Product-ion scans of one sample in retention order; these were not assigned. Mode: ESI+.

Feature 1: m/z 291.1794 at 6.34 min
mz: [149.0672, 151.0733, 163.1869, 169.0782, 179.0782, 209.1364, 215.1153, 217.2202, 221.1893, 231.1753, 233.2064, 235.1273, 245.2868, 249.1647, 255.2626, 263.1893, 273.1755, 274.1689]
abundance: [141, 61, 96, 92, 144, 180, 59, 62, 293, 117, 141, 758, 159, 83, 115, 87, 999, 136]

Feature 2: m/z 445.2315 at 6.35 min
mz: [123.0411, 137.0566, 179.1035, 181.0830, 183.0623, 195.0986, 197.0781, 239.1248, 249.1451, 253.1401, 255.1194, 255.1573, 269.1353, 313.1609, 313.1967, 329.1566, 371.2322, 385.2539]
abundance: [478, 287, 270, 394, 220, 461, 279, 440, 398, 304, 999, 209, 385, 229, 487, 954, 419, 504]

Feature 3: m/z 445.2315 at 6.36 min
mz: [123.1091, 195.2069, 239.1513, 253.1790, 255.1381, 269.1803, 297.1566, 313.1980, 327.2406, 329.1500, 371.2321, 385.2033, 387.2064, 413.3205, 415.1166, 427.3647, 428.2147, 429.0839]
abundance: [157, 166, 297, 221, 787, 204, 151, 536, 209, 760, 562, 572, 344, 190, 298, 549, 270, 999]

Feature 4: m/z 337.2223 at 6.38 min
mz: [123.1316, 137.0996, 179.2276, 195.1743, 221.1840, 225.0388, 235.1878, 249.2738, 267.1955, 277.3074, 279.1885, 291.1929, 292.2028, 295.1800, 301.3267, 309.3012, 319.2514, 320.2355]
abundance: [64, 49, 52, 42, 47, 41, 45, 40, 40, 87, 136, 71, 260, 39, 72, 49, 999, 814]

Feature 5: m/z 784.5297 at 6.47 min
mz: [207.9805, 393.3375, 398.3041, 408.0594, 409.3211, 410.3527, 447.2026, 485.3572, 599.5869, 686.5847, 697.7036, 725.5684, 731.7662, 749.6162, 754.4904, 755.1119, 766.5947, 767.6260]
abundance: [30, 90, 50, 39, 999, 25, 24, 23, 75, 24, 28, 23, 21, 59, 46, 131, 78, 141]

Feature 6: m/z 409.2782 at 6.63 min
mz: [123.1530, 277.2406, 292.2705, 293.2333, 307.2928, 309.2390, 333.2710, 335.2657, 336.2986, 339.2321, 349.2691, 351.3712, 361.3081, 363.3040, 364.3621, 373.2444, 391.3813, 392.2907]
abundance: [61, 141, 129, 245, 58, 182, 94, 61, 90, 104, 97, 64, 51, 42, 47, 44, 385, 999]

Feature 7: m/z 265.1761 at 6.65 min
mz: [123.0991, 137.1607, 149.1030, 151.1581, 179.0772, 189.1436, 191.1837, 195.1278, 205.0965, 207.1690, 209.1486, 219.1281, 223.1407, 229.1685, 233.1505, 237.2428, 247.1447, 265.1790]
abundance: [125, 75, 102, 69, 57, 108, 56, 86, 106, 108, 69, 254, 67, 144, 317, 53, 999, 211]

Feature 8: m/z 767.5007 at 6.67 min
mz: [292.2944, 374.3470, 376.2099, 391.4529, 392.2702, 582.6146, 648.5472, 707.5588, 737.5472, 749.5825, 750.4835]
abundance: [66, 88, 134, 105, 999, 22, 27, 24, 47, 115, 55]

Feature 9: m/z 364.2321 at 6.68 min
mz: [99.0437, 123.0797, 140.1076, 140.1429, 149.0594, 216.7891, 224.1858, 250.2062, 259.0437, 280.1644, 292.2012, 298.7184, 304.2299, 308.1957, 318.1840, 336.1994, 346.2474, 347.2536]
abundance: [21, 23, 28, 563, 28, 21, 92, 30, 22, 189, 141, 22, 41, 158, 28, 22, 999, 33]

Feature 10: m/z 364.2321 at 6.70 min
mz: [99.0926, 140.1235, 157.1804, 224.2419, 262.3104, 280.2125, 292.2288, 304.3367, 305.2493, 306.2986, 307.3644, 308.2267, 318.3507, 319.2478, 329.2971, 332.3350, 346.3002, 347.3555]
abundance: [39, 97, 39, 49, 29, 58, 145, 50, 28, 63, 43, 65, 51, 78, 43, 36, 999, 179]

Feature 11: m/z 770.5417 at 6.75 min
mz: [363.0367, 377.3388, 379.2241, 393.2623, 394.3144, 395.4039, 635.6531, 652.4660, 696.1497, 710.4795, 712.5042, 723.7820, 735.7169, 740.4451, 741.5112, 752.6084, 753.6385, 762.3719]
abundance: [127, 119, 126, 274, 410, 595, 140, 144, 217, 195, 197, 96, 229, 214, 195, 376, 999, 182]

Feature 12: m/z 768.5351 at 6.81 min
mz: [292.3578, 293.1552, 351.2552, 376.3727, 377.4328, 392.2650, 393.3366, 394.3589, 398.1790, 435.0806, 561.4385, 637.5923, 672.5163, 682.4594, 738.1920, 751.6593, 752.5613, 758.5192]
abundance: [114, 154, 98, 415, 364, 708, 999, 966, 167, 93, 102, 167, 118, 139, 110, 639, 680, 119]

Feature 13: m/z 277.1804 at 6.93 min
mz: [109.1115, 123.1599, 137.0761, 149.0596, 155.0989, 165.0914, 193.1745, 203.1531, 205.0899, 217.1608, 219.1613, 221.1151, 231.1011, 235.1249, 241.1748, 245.1631, 249.1536, 259.1520]
abundance: [43, 33, 67, 133, 212, 67, 57, 105, 49, 81, 90, 981, 92, 45, 42, 45, 129, 999]

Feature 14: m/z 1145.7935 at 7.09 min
mz: [309.3570, 612.0790, 774.1608, 797.4279, 838.3922, 865.4926, 869.5839, 901.7189, 921.7155, 1058.4165, 1081.9426, 1103.8892, 1109.4818, 1110.5281, 1113.8586, 1128.8829]
abundance: [73, 165, 214, 190, 365, 253, 138, 82, 116, 177, 66, 147, 174, 140, 47, 999]

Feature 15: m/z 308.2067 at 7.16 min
mz: [109.0942, 115.1351, 123.0605, 151.1519, 195.1635, 207.1352, 208.0738, 221.1322, 225.1635, 235.1732, 239.1044, 249.1259, 251.1942, 253.1462, 263.2085, 273.2137, 277.1754, 291.1917]
abundance: [76, 46, 74, 47, 130, 57, 98, 290, 63, 60, 56, 95, 154, 511, 114, 153, 277, 999]

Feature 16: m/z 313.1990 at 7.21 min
mz: [91.1066, 123.1127, 149.0215, 171.1409, 181.2033, 191.0760, 195.1086, 205.0888, 213.1938, 225.1705, 239.1708, 253.2671, 255.2207, 257.1133, 267.2099, 277.3189, 295.2285, 296.2923]
abundance: [64, 64, 103, 58, 67, 93, 72, 307, 64, 184, 118, 168, 113, 306, 193, 194, 999, 86]

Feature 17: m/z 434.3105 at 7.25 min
mz: [123.1289, 143.1770, 290.2156, 350.2168, 371.2310, 374.3142, 376.2757, 378.0962, 383.3232, 388.2796, 389.2863, 392.3945, 399.1979, 402.2726, 404.3933, 416.4832, 417.3185, 425.2863]
abundance: [49, 35, 66, 118, 130, 69, 999, 65, 98, 209, 849, 41, 65, 57, 35, 240, 244, 79]

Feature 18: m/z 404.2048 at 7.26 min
mz: [359.3463, 360.2303, 369.1590, 376.3383, 386.2175, 387.1861]
abundance: [37, 20, 24, 39, 115, 999]

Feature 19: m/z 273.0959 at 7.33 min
mz: [149.1846, 151.1699, 203.0459, 213.0618, 215.1082, 217.1824, 227.1910, 229.1442, 231.1565, 245.2530, 255.1574, 256.1707]
abundance: [22, 40, 137, 999, 53, 45, 22, 26, 62, 45, 230, 31]

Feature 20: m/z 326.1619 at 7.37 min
mz: [207.0665, 228.2321, 243.1241, 250.8964, 252.1759, 266.2741, 268.0921, 270.0444, 280.1480, 281.1224, 284.1107, 290.2166, 291.2264, 294.2186, 307.2561, 308.2274, 309.1796, 311.2445]
abundance: [112, 96, 94, 302, 79, 71, 57, 70, 103, 271, 106, 88, 70, 134, 68, 999, 562, 78]

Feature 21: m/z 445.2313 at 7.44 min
mz: [185.1812, 253.0766, 255.2390, 269.1260, 329.1527, 361.3942, 369.2809, 371.2791, 385.2609, 387.2263, 389.2828, 400.2664, 409.3141, 413.3116, 415.2144, 427.2618, 428.3477, 429.1172]
abundance: [96, 120, 142, 98, 157, 111, 159, 134, 178, 210, 145, 137, 112, 111, 112, 425, 433, 999]

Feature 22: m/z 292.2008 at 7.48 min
mz: [113.0380, 131.1550, 149.1837, 150.0724, 169.2130, 180.1218, 208.0657, 209.1454, 210.1776, 218.1738, 219.2285, 222.2381, 234.1648, 235.2255, 236.2334, 273.1106, 274.2018, 275.1551]
abundance: [61, 140, 87, 78, 63, 48, 44, 999, 404, 48, 120, 96, 77, 60, 196, 46, 799, 563]

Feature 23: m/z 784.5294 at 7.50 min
mz: [199.1209, 393.2806, 407.3127, 408.3293, 409.3992, 599.6453, 697.5883, 723.0607, 746.4166, 749.5253, 754.4202, 755.1193, 762.1301, 766.4905, 767.3942, 769.1216, 776.1744, 784.5323]
abundance: [309, 115, 95, 196, 999, 326, 171, 105, 134, 267, 296, 682, 142, 313, 627, 119, 182, 484]

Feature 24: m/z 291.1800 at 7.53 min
mz: [123.1478, 149.0894, 151.1685, 163.1726, 169.0882, 179.0196, 206.9973, 209.1201, 221.1035, 231.1190, 233.2037, 235.0275, 245.1261, 249.2337, 255.1781, 263.2106, 273.1521, 274.2288]
abundance: [103, 127, 72, 77, 218, 172, 52, 91, 321, 107, 108, 617, 178, 90, 88, 61, 999, 86]

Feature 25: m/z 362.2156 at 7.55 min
mz: [99.0366, 111.0036, 113.1301, 115.1518, 123.0419, 141.1241, 157.1196, 247.2365, 248.1686, 279.2812, 289.2433, 291.2847, 292.2643, 302.3173, 305.2816, 306.1240, 344.2625, 345.1772]
abundance: [230, 132, 174, 65, 117, 82, 77, 173, 90, 85, 80, 67, 192, 107, 62, 112, 685, 999]

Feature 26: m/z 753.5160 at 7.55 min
mz: [133.0851, 250.9953, 277.2166, 278.2148, 295.1361, 317.9712, 345.3542, 371.3572, 376.2582, 377.2610, 378.2644, 401.3630, 425.0035, 522.5023, 574.8671, 623.4329, 651.9486, 695.3724]
abundance: [79, 36, 47, 39, 34, 35, 35, 33, 554, 999, 458, 41, 32, 31, 35, 35, 32, 36]

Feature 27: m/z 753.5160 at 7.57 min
mz: [376.3170, 377.3095, 378.2994, 693.5131, 735.6314, 736.5806]
abundance: [598, 999, 572, 76, 20, 87]

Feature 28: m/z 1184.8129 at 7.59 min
mz: [510.2952, 526.1135, 640.6815, 820.1771, 844.6007, 868.7604, 926.6262, 939.7480, 941.4510, 986.8452, 1049.7772, 1113.9320, 1126.6741, 1139.7665, 1147.6895, 1149.8308, 1167.8026, 1184.8085]
abundance: [157, 62, 176, 193, 113, 133, 170, 90, 60, 318, 184, 105, 160, 199, 61, 333, 999, 148]

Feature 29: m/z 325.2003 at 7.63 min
mz: [123.1139, 127.1014, 137.1073, 139.1757, 165.2009, 179.1477, 203.1464, 225.2494, 251.2514, 265.2237, 267.2330, 269.1006, 279.2588, 283.1650, 289.2308, 293.1621, 307.2701, 308.2582]
abundance: [72, 41, 84, 43, 35, 56, 57, 34, 46, 35, 113, 46, 195, 69, 128, 107, 999, 60]

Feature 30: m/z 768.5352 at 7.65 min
mz: [293.3455, 376.2474, 377.3772, 384.2607, 392.3506, 393.2939, 466.7773, 617.3690, 652.1188, 667.3712, 670.2059, 681.7117, 708.2576, 711.1050, 751.0062, 751.6473]
abundance: [21, 237, 50, 20, 543, 999, 43, 33, 26, 23, 21, 28, 27, 31, 50, 406]

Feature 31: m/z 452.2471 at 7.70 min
mz: [99.0534, 111.0317, 113.0842, 115.0807, 123.1205, 137.1514, 157.0679, 322.0897, 378.2907, 381.3284, 392.3265, 393.2552, 394.2148, 407.2898, 417.2601, 418.3113, 434.2669, 435.2497]
abundance: [350, 165, 584, 219, 242, 126, 225, 131, 181, 220, 160, 212, 226, 232, 171, 159, 999, 709]

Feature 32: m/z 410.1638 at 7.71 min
mz: [409.0215, 409.0436, 409.0699, 409.1607, 409.2362, 409.2711, 409.3159, 409.3722, 410.1646, 410.2189, 410.3262]
abundance: [7, 6, 6, 999, 8, 17, 11, 6, 291, 429, 6]

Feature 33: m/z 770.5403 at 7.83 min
mz: [227.1718, 280.2491, 295.2788, 393.3304, 394.3901, 395.3165, 497.2342, 583.4399, 585.6373, 669.5798, 690.4868, 719.1548, 735.2988, 741.1025, 752.8138, 753.8020, 754.7725, 762.2421]
abundance: [342, 221, 235, 216, 420, 999, 190, 197, 188, 206, 205, 193, 782, 369, 990, 759, 214, 743]

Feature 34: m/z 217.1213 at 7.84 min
mz: [95.0639, 105.1195, 121.1026, 138.1406, 145.1207, 147.1955, 149.1096, 155.1232, 159.1210, 165.1879, 171.1433, 175.1634, 176.1171, 189.1684, 197.0810, 199.1763, 200.1501, 217.1241]
abundance: [195, 52, 72, 66, 48, 83, 142, 90, 166, 22, 44, 426, 70, 655, 20, 569, 27, 999]

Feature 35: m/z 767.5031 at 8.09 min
mz: [308.2696, 374.3284, 376.3519, 391.4666, 392.2648, 392.8911, 648.5834, 732.4822, 749.6918, 750.5676]
abundance: [30, 100, 100, 105, 999, 38, 33, 22, 118, 121]

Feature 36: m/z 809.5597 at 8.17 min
mz: [376.3284, 398.2941, 416.2643, 433.2042, 434.1757, 603.6761, 637.2205, 705.3119, 749.5594, 751.8738, 774.4849, 777.6365, 779.5096, 780.1892, 791.5161, 792.5681, 793.5872, 800.8057]
abundance: [473, 361, 174, 171, 999, 173, 145, 106, 185, 152, 107, 123, 365, 202, 523, 701, 297, 210]

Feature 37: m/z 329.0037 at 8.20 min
mz: [99.0307, 175.0137, 177.0979, 199.0370, 251.0168, 252.9674, 310.2903, 311.1785]
abundance: [20, 102, 51, 21, 480, 999, 29, 38]

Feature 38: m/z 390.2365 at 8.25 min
mz: [223.1439, 306.2126, 307.1721, 362.2654, 372.2832]
abundance: [76, 999, 180, 57, 54]

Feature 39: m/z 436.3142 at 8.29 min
mz: [248.1975, 249.0528, 256.1822, 303.2883, 310.3510, 335.3149, 352.2984, 362.2710, 376.2314, 377.3130, 378.3479, 379.3256, 390.2656, 391.3417, 400.6861, 401.3665, 418.3676, 419.4208]
abundance: [99, 38, 34, 40, 36, 60, 47, 36, 246, 999, 205, 35, 47, 163, 40, 143, 559, 220]

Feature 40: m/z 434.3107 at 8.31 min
mz: [202.1595, 376.3109, 377.0508, 399.3112, 416.4277, 417.3969]
abundance: [21, 999, 22, 23, 146, 63]

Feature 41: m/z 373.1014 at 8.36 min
mz: [149.1437, 238.2332, 257.2001, 285.3502, 299.3367, 303.2620, 310.3392, 313.2684, 316.2734, 317.1668, 327.3253, 337.3457, 341.3893, 345.1684, 354.2502, 355.2937, 356.2871, 357.1895]
abundance: [80, 95, 76, 76, 133, 116, 87, 205, 125, 290, 146, 156, 71, 67, 76, 999, 290, 265]

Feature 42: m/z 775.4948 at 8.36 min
mz: [398.2397, 399.2431, 400.2459]
abundance: [593, 999, 563]

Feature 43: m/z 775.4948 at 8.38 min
mz: [398.2465, 399.2390, 400.2174]
abundance: [580, 999, 618]

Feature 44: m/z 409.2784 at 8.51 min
mz: [140.0749, 255.2599, 297.1933, 309.2550, 321.2191, 326.3188, 327.1499, 335.2497, 336.2399, 349.2721, 351.3752, 353.3276, 363.3279, 364.3125, 373.3134, 391.2913, 392.3109, 394.2357]
abundance: [97, 87, 83, 134, 91, 84, 125, 99, 210, 187, 137, 76, 94, 130, 145, 999, 929, 216]

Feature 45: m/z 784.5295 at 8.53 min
mz: [208.0126, 392.2305, 393.3419, 409.3785, 578.6936, 599.5938, 654.6952, 697.5827, 717.9474, 724.4786, 741.9943, 746.6791, 749.5925, 754.9128, 766.5793, 767.5157, 772.9749, 775.8950]
abundance: [130, 413, 456, 196, 74, 65, 57, 109, 44, 42, 75, 59, 99, 999, 170, 247, 74, 56]

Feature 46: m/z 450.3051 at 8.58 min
mz: [376.2962, 377.4295, 392.2643, 393.2870, 405.3988, 415.1111, 432.3618, 433.3022]
abundance: [102, 101, 999, 22, 41, 38, 179, 259]

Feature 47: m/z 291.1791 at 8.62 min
mz: [109.1138, 123.1620, 149.0628, 151.1961, 169.1205, 179.0457, 189.2021, 207.1763, 217.2402, 221.1571, 231.1336, 233.1320, 235.0804, 245.2080, 249.2502, 255.1903, 263.2666, 273.2076]
abundance: [54, 54, 221, 99, 290, 190, 70, 92, 61, 298, 84, 80, 783, 138, 71, 90, 116, 999]

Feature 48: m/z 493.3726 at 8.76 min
mz: [102.1351, 375.2217, 379.3978, 380.2827, 381.4077, 391.0797, 392.2646, 393.3117, 405.3888, 419.3233, 433.3755, 435.3089, 447.1133, 448.2245, 457.3960, 475.3064, 476.3544, 484.5576]
abundance: [849, 117, 39, 223, 339, 43, 999, 72, 44, 45, 108, 126, 49, 294, 47, 452, 200, 44]

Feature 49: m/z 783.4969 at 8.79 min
mz: [308.3496, 374.3246, 391.3719, 392.2609, 393.1105, 408.3284, 651.5089, 653.7093, 686.5953, 709.6270, 723.5375, 725.4975, 737.5913, 748.4379, 753.8293, 765.5270, 766.4963, 775.0999]
abundance: [43, 152, 147, 999, 36, 36, 25, 36, 26, 44, 65, 37, 36, 36, 141, 98, 101, 80]

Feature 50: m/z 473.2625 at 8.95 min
mz: [265.2387, 283.1010, 360.3031, 361.1927, 371.3029, 387.1236, 399.3765, 408.7463, 409.3586, 410.3129, 415.3636, 417.2417, 427.3745, 428.3377, 455.3694, 456.2103, 464.8147, 465.5496]
abundance: [44, 56, 39, 45, 41, 31, 32, 128, 51, 32, 44, 151, 39, 55, 104, 122, 999, 44]

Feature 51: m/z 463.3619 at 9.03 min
mz: [123.1465, 341.3039, 351.3493, 375.4048, 376.2923, 393.3432, 403.3509, 404.3820, 405.2919, 407.2256, 417.4109, 418.3332, 427.4000, 428.3084, 431.3254, 445.2955, 446.2422, 454.9789]
abundance: [29, 28, 40, 36, 999, 27, 44, 25, 130, 87, 63, 160, 26, 27, 27, 385, 524, 39]

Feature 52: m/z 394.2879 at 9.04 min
mz: [140.1066, 308.1961, 309.1994, 310.2017, 374.2427, 376.2489]
abundance: [41, 150, 443, 999, 43, 739]

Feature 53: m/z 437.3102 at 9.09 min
mz: [308.1958, 309.1992, 374.2426, 375.2459, 392.2527, 393.2562]
abundance: [291, 628, 50, 519, 111, 999]

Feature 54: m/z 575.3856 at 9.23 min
mz: [515.3588, 558.3124, 559.3820]
abundance: [217, 999, 199]

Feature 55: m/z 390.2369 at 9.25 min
mz: [223.1155, 306.2187, 307.1712, 362.3079, 372.2159]
abundance: [46, 999, 181, 45, 62]

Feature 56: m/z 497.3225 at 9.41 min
mz: [249.2649, 365.3346, 367.2991, 409.3589, 410.3214, 413.3537, 423.3550, 437.3065, 439.3368, 441.3954, 452.4455, 461.3960, 465.4003, 467.3031, 469.2970, 479.3864, 480.4259, 489.1027]
abundance: [112, 150, 178, 118, 747, 116, 259, 591, 339, 200, 316, 165, 144, 225, 119, 999, 486, 265]

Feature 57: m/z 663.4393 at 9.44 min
mz: [524.4104, 551.4642, 603.4444, 607.4389, 645.8658, 646.4953]
abundance: [49, 53, 637, 391, 101, 999]

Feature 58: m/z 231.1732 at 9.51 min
mz: [107.1336, 109.1165, 123.0566, 133.1469, 147.1563, 149.1500, 153.1029, 156.9799, 159.1345, 161.1594, 171.1780, 173.1522, 175.1828, 185.1216, 189.1681, 213.2125]
abundance: [32, 589, 76, 74, 144, 248, 51, 29, 32, 350, 109, 161, 999, 99, 421, 347]

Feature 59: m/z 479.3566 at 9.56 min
mz: [102.1273, 128.9944, 155.1450, 163.0503, 179.0458, 193.0615, 228.1072, 243.2793, 287.2907, 308.1958, 316.9579, 326.0784, 374.2419, 392.2530, 423.1316]
abundance: [59, 33, 28, 117, 74, 190, 34, 30, 43, 662, 43, 29, 413, 999, 329]

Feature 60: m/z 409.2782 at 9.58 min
mz: [123.1039, 185.1599, 195.0369, 269.2528, 287.2615, 307.2629, 309.3362, 311.2840, 335.3122, 336.3167, 349.3669, 351.2707, 353.2922, 363.2737, 373.3959, 374.3691, 391.2787, 392.2902]
abundance: [63, 72, 45, 45, 64, 52, 49, 44, 76, 42, 133, 82, 53, 141, 141, 54, 999, 477]

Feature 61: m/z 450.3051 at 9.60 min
mz: [387.2284, 392.2496, 404.3813, 405.2666, 415.4253, 432.2696, 433.3559, 450.3033]
abundance: [23, 999, 32, 108, 31, 101, 59, 237]

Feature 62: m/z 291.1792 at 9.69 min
mz: [109.1400, 123.1096, 149.0940, 151.0588, 163.1591, 169.0993, 177.1927, 179.1678, 207.1514, 221.1531, 233.1637, 234.2637, 235.1093, 245.2826, 249.1800, 255.1962, 263.1909, 273.2001]
abundance: [40, 39, 75, 76, 50, 215, 43, 148, 67, 243, 58, 37, 499, 107, 65, 61, 39, 999]

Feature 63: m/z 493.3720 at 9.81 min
mz: [102.1272]
abundance: [999]

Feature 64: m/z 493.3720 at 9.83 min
mz: [102.1358, 342.2146, 374.3928, 375.1661, 391.2909, 392.3119, 393.1649, 419.3114, 433.4090, 435.4302, 447.4132, 448.3262, 457.4045, 474.5057, 475.4489, 476.3898, 484.8531, 493.3792]
abundance: [457, 21, 17, 23, 14, 549, 19, 14, 36, 49, 23, 88, 18, 16, 181, 103, 48, 999]

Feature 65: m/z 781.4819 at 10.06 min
mz: [219.1509, 390.2345, 392.2789, 437.0023, 661.6485, 679.4372, 694.6328, 723.6268, 735.3697, 736.5696, 737.5919, 745.3554, 746.6773, 749.7250, 751.3705, 763.7241, 764.6240, 773.1411]
abundance: [36, 999, 73, 35, 38, 46, 42, 55, 61, 131, 67, 35, 39, 92, 144, 220, 196, 129]

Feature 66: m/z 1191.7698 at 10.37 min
mz: [327.2359, 368.3100, 779.8740, 901.8250, 933.6782, 936.0541, 949.5679, 971.9042, 1026.0547, 1085.3049, 1104.6893, 1106.8679, 1131.8159, 1146.8054, 1156.8508, 1161.6305, 1173.6848, 1174.8881]
abundance: [184, 125, 165, 172, 182, 144, 109, 192, 256, 153, 204, 116, 999, 160, 112, 127, 358, 160]

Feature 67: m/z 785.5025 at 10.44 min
mz: [104.0431, 111.0436, 133.0852, 135.0618, 139.0724, 179.1867, 227.1999, 231.8271, 236.1813, 274.1248, 283.7802, 412.8499, 460.0906, 526.8994, 544.3722, 651.7861, 673.5405, 704.8937]
abundance: [26, 34, 148, 28, 107, 32, 999, 29, 27, 29, 27, 26, 28, 26, 28, 34, 41, 30]

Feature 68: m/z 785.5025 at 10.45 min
mz: [227.2077, 392.2595, 393.3087, 394.3043, 636.5189, 702.4412, 711.3007, 724.4719, 725.5853, 733.1495, 746.9299, 750.5309, 755.4580, 756.1986, 767.7448, 768.7056, 769.6469, 777.2520]
abundance: [204, 171, 348, 240, 26, 39, 21, 58, 296, 36, 36, 25, 491, 54, 142, 999, 87, 726]

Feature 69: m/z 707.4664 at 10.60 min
mz: [647.4512, 690.4581, 691.5236]
abundance: [832, 999, 249]

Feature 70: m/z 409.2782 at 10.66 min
mz: [123.1368, 255.2133, 287.2391, 307.2371, 310.2811, 311.3058, 321.2664, 335.3788, 336.2784, 349.2892, 351.3005, 353.2022, 363.2448, 364.1414, 373.4545, 377.2698, 391.3449, 392.2701]
abundance: [42, 45, 40, 50, 37, 131, 40, 56, 109, 71, 42, 68, 148, 36, 148, 40, 999, 126]

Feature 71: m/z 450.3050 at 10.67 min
mz: [362.2709, 377.3708, 387.4027, 390.4354, 391.3315, 392.2861, 393.1128, 394.1237, 399.3446, 404.2556, 405.2603, 414.3673, 415.2515, 418.3493, 431.4755, 432.3692, 433.2680, 441.5034]
abundance: [41, 20, 46, 24, 39, 999, 39, 38, 21, 43, 129, 23, 31, 55, 34, 230, 107, 25]

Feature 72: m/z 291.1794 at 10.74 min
mz: [109.0725, 149.1188, 151.0782, 165.1205, 169.1120, 175.1454, 179.0719, 190.1744, 203.1183, 207.1328, 221.1213, 233.1009, 234.2080, 235.1237, 245.2186, 249.2892, 255.2266, 273.2146]
abundance: [49, 147, 205, 46, 378, 48, 177, 140, 51, 182, 177, 67, 77, 740, 106, 61, 67, 999]

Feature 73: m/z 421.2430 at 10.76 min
mz: [319.1707, 337.1775, 375.3066, 376.2632, 403.3076, 421.2416]
abundance: [999, 153, 74, 474, 40, 27]

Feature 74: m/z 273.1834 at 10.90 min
mz: [135.1368, 149.0952, 163.1637, 175.1299, 189.2328, 201.2226, 203.2160, 213.1655, 215.1405, 217.2225, 227.2209, 231.1544, 245.2244, 255.1882, 256.2713]
abundance: [40, 115, 40, 35, 75, 38, 93, 31, 87, 241, 33, 60, 130, 999, 47]

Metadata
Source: Homo sapiens
Acquired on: LTQ Orbitrap Velos
Preparation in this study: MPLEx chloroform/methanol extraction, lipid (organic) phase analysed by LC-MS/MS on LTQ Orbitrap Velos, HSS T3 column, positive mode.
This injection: material: primary human microvascular endothelial cells; time: 0 h; treatment: mock infection; method: lipidomics, positive mode, HSS T3 column, LTQ Orbitrap Velos; extract: MPLEx chloroform phase (lipids)
Study: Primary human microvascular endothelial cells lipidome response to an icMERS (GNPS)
